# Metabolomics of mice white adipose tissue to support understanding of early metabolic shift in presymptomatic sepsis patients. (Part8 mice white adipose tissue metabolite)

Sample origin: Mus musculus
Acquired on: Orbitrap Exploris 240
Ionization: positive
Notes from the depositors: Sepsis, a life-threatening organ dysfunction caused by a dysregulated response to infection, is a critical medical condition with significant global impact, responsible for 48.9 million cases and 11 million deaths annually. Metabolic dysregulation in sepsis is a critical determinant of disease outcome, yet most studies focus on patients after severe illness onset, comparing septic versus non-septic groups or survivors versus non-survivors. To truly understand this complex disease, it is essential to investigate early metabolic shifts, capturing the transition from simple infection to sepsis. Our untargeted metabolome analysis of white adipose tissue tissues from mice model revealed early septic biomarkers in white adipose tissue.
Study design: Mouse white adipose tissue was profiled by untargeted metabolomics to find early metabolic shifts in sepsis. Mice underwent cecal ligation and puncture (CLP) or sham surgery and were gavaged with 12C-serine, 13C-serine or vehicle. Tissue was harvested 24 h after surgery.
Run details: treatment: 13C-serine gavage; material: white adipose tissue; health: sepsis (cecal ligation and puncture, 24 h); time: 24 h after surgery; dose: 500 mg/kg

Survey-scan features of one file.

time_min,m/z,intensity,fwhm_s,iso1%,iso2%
8.44,135.080,4.0e5,4,-,-
8.44,165.091,2.4e5,4,-,-
8.44,699.266,1.0e5,9,-,-
8.44,109.065,8.1e4,3,-,-
8.44,221.190,7.7e4,4,-,-
8.44,311.221,7.6e4,5,-,-
8.46,310.201,7.8e5,3,-,-
8.46,368.301,3.9e5,4,-,-
8.46,265.180,2.2e5,4,-,-
8.46,315.157,1.4e5,3,-,-
8.46,289.180,1.0e5,5,-,-
8.46,211.206,9.5e4,17,-,-
8.46,241.180,8.3e4,9,-,-
8.47,198.185,5.8e5,3,-,-
8.47,450.771,1.6e5,7,46,-
8.47,137.096,8.7e4,22,-,-
8.47,113.096,8.0e4,5,-,-
8.47,144.983,7.2e4,5,-,-
8.48,331.188,7.7e5,3,-,-
8.48,301.248,6.9e5,3,-,-
8.48,165.055,4.0e5,4,-,-
8.48,197.081,3.0e5,3,-,-
8.48,289.194,2.7e5,3,-,-
8.48,698.264,2.2e5,55,-,-
8.48,307.248,2.1e5,4,-,-
8.48,235.133,1.1e5,3,-,-
8.48,340.248,9.7e4,3,-,-
8.48,149.961,7.2e4,5,-,-
8.48,131.070,7.1e4,12,-,-
8.49,312.326,3.2e5,67,-,-
8.49,253.143,3.0e5,4,-,-
8.49,704.009,1.1e5,18,-,-
8.49,179.107,9.2e4,28,-,-
8.49,521.327,8.1e4,6,-,-
8.49,296.899,7.4e4,6,-,-
8.50,365.278,7.6e5,3,30,-
8.50,240.232,4.3e5,3,-,-
8.50,600.698,7.2e4,8,-,-
8.50,446.801,7.0e4,5,-,-
8.51,186.185,3.4e5,4,-,-
8.51,293.174,1.6e5,5,-,-
8.51,279.195,1.3e5,5,-,-
8.51,217.159,8.8e4,6,-,-
8.51,251.164,7.8e4,7,-,-
8.52,280.248,8.3e5,3,-,-
8.52,238.144,6.3e5,3,-,-
8.52,263.222,5.3e5,4,-,-
8.52,315.135,3.6e5,3,-,-
8.52,282.279,9.1e4,22,-,-
8.52,207.159,8.7e4,5,-,-
8.52,267.268,8.4e4,22,-,-
8.52,119.086,8.0e4,11,-,-
8.52,187.133,7.9e4,7,-,-
8.52,565.354,7.4e4,13,-,-
8.53,294.206,3.9e5,3,-,-
8.53,320.243,3.8e5,7,-,-
8.53,327.253,1.4e5,5,-,-
8.53,103.075,1.2e5,9,-,-
8.53,215.164,1.1e5,9,-,-
8.53,309.242,9.0e4,4,-,-
8.53,89.071,7.9e4,18,-,-
8.54,230.211,3.7e5,5,-,-
8.54,367.246,1.6e5,5,-,-
8.54,335.219,1.2e5,3,-,-
8.54,707.421,1.2e5,4,-,-
8.55,263.201,7.9e5,4,21,-
8.55,253.215,2.3e5,9,-,-
8.55,313.237,1.4e5,7,-,-
8.55,303.193,1.2e5,3,-,-
8.57,382.295,1.7e5,3,-,-
8.57,425.363,1.2e5,39,-,-
8.57,281.173,1.1e5,7,-,-
8.57,111.080,7.6e4,13,-,-
8.59,581.356,1.4e5,3,-,-
8.59,703.508,1.3e5,19,-,-
8.59,537.329,1.0e5,3,-,-
8.59,297.279,7.4e4,6,-,-
8.60,87.084,2.0e5,14,-,-
8.60,559.342,8.6e4,3,-,-
8.60,139.112,7.5e4,22,-,-
8.61,256.300,8.4e5,4,17,-
8.61,99.044,1.0e5,22,-,-
8.61,285.298,7.9e4,7,-,-
8.62,241.216,1.6e5,21,-,-
8.62,283.175,1.1e5,40,-,-
8.62,189.978,9.8e4,23,-,-
8.63,70.065,9.4e4,11,-,-
8.63,183.138,8.6e4,11,-,-
8.63,296.899,7.7e4,13,-,-
8.64,225.132,9.8e4,28,-,-
8.65,247.167,1.8e5,4,-,-
8.65,255.123,1.5e5,3,-,-
8.65,337.246,1.5e5,5,-,-
8.65,168.919,1.3e5,40,-,-
8.65,565.567,1.0e5,21,-,-
8.65,427.267,9.4e4,19,-,-
8.65,200.128,9.0e4,20,-,-
8.65,246.862,7.7e4,21,-,-
8.65,499.314,7.4e4,10,-,-
8.66,189.112,7.0e5,3,-,-
